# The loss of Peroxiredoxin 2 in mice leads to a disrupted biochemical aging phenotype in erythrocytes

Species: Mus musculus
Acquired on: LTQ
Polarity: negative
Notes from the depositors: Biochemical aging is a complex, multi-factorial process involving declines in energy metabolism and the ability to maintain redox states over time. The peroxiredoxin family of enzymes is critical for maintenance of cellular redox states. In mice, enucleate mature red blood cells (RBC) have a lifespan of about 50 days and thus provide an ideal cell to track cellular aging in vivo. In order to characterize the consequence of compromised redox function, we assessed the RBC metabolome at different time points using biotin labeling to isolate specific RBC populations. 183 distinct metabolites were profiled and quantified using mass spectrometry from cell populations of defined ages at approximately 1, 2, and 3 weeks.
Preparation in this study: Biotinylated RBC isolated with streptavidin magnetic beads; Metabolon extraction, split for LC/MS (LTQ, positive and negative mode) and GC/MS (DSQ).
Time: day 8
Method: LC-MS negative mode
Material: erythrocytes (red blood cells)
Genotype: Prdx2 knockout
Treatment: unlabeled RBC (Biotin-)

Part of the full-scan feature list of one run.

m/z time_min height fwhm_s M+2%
385.7 4.80 2.1e3 2 -
624.0 4.80 1.6e3 3 -
406.9 4.80 1.5e3 3 -
479.3 4.80 1.4e3 4 -
250.8 4.81 9.5e3 32 -
316.4 4.81 4.5e3 10 -
484.8 4.81 3.3e3 3 -
408.7 4.81 2.1e3 6 -
554.3 4.81 2.0e3 4 -
485.8 4.81 2.0e3 5 -
872.9 4.81 1.6e3 3 -
687.2 4.81 1.5e3 4 -
432.1 4.81 1.5e3 7 -
381.4 4.82 3.4e3 4 -
443.0 4.82 3.3e3 3 -
435.9 4.82 1.7e3 3 -
520.7 4.82 1.4e3 7 -
613.1 4.82 1.4e3 2 -
380.0 4.82 5.5e3 2 -
382.0 4.82 5.4e3 3 -
441.6 4.82 4.0e3 2 -
859.1 4.82 3.2e3 4 -
417.2 4.82 3.1e3 11 -
412.9 4.82 2.6e3 7 -
434.6 4.82 1.9e3 5 -
302.1 4.82 1.7e3 2 -
395.6 4.82 1.7e3 4 -
460.7 4.82 1.5e3 5 -
402.8 4.82 1.4e3 15 -
588.4 4.82 1.3e3 4 -
442.6 4.83 2.3e3 10 -
288.9 4.83 2.1e3 4 -
493.1 4.83 2.0e3 8 -
621.7 4.83 1.9e3 3 -
447.1 4.83 1.5e3 6 -
357.7 4.83 1.5e3 7 -
565.8 4.83 1.4e3 3 -
433.4 4.83 1.4e3 4 -
290.1 4.83 1.3e3 9 -
735.9 4.83 1.3e3 5 -
